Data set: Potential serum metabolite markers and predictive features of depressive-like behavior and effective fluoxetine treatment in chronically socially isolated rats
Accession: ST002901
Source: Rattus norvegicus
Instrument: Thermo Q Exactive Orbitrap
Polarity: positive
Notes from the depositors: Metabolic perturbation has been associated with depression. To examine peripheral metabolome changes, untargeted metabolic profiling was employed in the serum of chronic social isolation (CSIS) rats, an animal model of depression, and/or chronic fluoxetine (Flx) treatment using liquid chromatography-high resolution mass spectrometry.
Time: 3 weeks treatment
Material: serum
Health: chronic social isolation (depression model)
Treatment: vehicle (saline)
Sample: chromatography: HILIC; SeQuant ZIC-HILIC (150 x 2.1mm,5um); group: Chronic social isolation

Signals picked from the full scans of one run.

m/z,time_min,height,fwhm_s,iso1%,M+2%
113.060,16.93,7.2e4,17,-,-
215.087,16.93,6.7e4,17,-,-
130.071,16.93,6.4e4,13,-,-
106.065,16.93,6.3e4,20,-,-
82.065,16.93,5.7e4,20,-,-
163.031,16.93,4.8e4,470,-,-
171.113,16.93,4.6e4,26,-,-
180.086,16.93,4.5e4,70,-,-
242.058,16.93,4.4e4,13,-,-
213.159,16.93,4.3e4,50,-,-
142.117,16.93,3.9e4,50,-,-
85.040,16.93,3.7e4,30,-,-
352.320,16.93,3.4e4,169,-,-
808.581,16.93,2.8e4,36,-,-
787.598,16.93,2.8e4,20,-,-
83.069,16.98,8.9e4,23,-,-
810.597,16.98,4.6e4,56,75,-
546.352,17.04,4.4e4,53,-,-
132.102,17.09,1.8e6,20,-,-
205.154,17.09,8.7e5,13,9,-
90.091,17.09,7.0e5,314,-,-
74.060,17.09,6.0e5,40,-,-
123.594,17.09,5.9e5,13,-,-
268.162,17.09,1.8e5,17,-,-
229.154,17.09,1.5e5,13,-,-
279.154,17.09,8.7e4,23,-,-
155.118,17.09,8.7e4,642,-,-
117.102,17.09,8.5e4,13,-,-
351.211,17.09,4.4e4,16,-,-
123.091,17.09,4.4e4,40,-,-
144.081,17.09,4.2e4,90,-,-
127.086,17.09,3.6e4,76,-,-
156.102,17.09,2.7e4,146,-,-
783.569,17.09,2.5e4,43,-,-
167.081,17.09,2.4e4,56,-,-
88.076,17.15,1.1e6,26,-,-
128.070,17.15,8.8e5,36,7,-
121.068,17.15,2.2e5,13,-,-
263.111,17.15,2.1e5,13,-,-
260.196,17.15,1.0e5,13,-,-
375.223,17.15,4.1e4,13,-,-
81.042,17.15,3.7e4,70,-,-
70.065,17.20,1.8e6,10,8,-
84.057,17.20,5.9e5,36,-,-
204.134,17.20,5.3e5,13,-,-
226.116,17.20,2.5e5,13,-,-
161.128,17.20,2.1e5,13,-,-
279.202,17.20,3.2e4,16,-,-
158.081,17.20,2.9e4,80,-,-
164.067,17.20,2.6e4,103,-,-
151.031,17.20,2.4e4,53,-,-
132.102,17.26,1.8e6,30,-,-
164.074,17.26,1.1e6,13,-,-
265.186,17.26,9.3e5,13,-,-
189.167,17.26,7.0e5,13,-,-
102.055,17.26,5.6e5,30,7,-
155.079,17.26,4.5e5,17,-,-
134.094,17.26,3.1e5,13,-,-
319.105,17.26,1.5e5,13,-,-
97.076,17.26,1.2e5,46,-,-
117.067,17.26,8.1e4,17,-,-
142.086,17.26,7.6e4,73,-,-
122.084,17.26,7.0e4,103,-,-
154.050,17.26,5.1e4,30,-,-
68.050,17.26,4.1e4,26,-,-
143.081,17.26,3.8e4,30,-,-
156.042,17.26,3.5e4,242,-,-
137.107,17.26,3.4e4,27,-,-
203.223,17.26,3.2e4,40,-,-
235.089,17.26,2.5e4,162,-,-
105.070,17.26,2.5e4,265,-,-
166.097,17.26,2.4e4,100,-,-
139.123,17.26,2.3e4,143,-,-
135.087,17.26,2.3e4,53,-,-
188.070,17.26,2.2e4,53,-,-
784.580,17.26,2.1e4,80,-,-
80.037,17.26,2.0e4,106,-,-
90.055,17.31,1.5e6,70,-,-
130.159,17.31,6.2e5,46,-,-
177.061,17.31,5.8e5,20,-,-
190.157,17.31,5.4e5,13,-,-
60.045,17.31,3.0e5,103,-,-
233.021,17.31,1.6e5,17,-,-
150.058,17.31,1.5e5,93,-,-
116.067,17.31,1.3e5,13,-,-
331.132,17.31,9.1e4,13,-,-
228.170,17.31,8.5e4,20,-,-
309.151,17.31,7.5e4,13,-,-
211.141,17.31,6.7e4,13,-,-
341.087,17.31,6.6e4,13,-,-
83.080,17.31,4.5e4,43,-,-
128.143,17.31,4.0e4,46,-,-
258.075,17.31,4.0e4,13,-,-
139.086,17.31,3.7e4,66,-,-
156.072,17.31,3.3e4,66,-,-
133.063,17.31,2.9e4,60,-,-
133.086,17.31,2.8e4,53,-,-
192.102,17.31,2.6e4,192,-,-
205.041,17.31,2.3e4,103,-,-
75.057,17.31,2.2e4,202,-,-
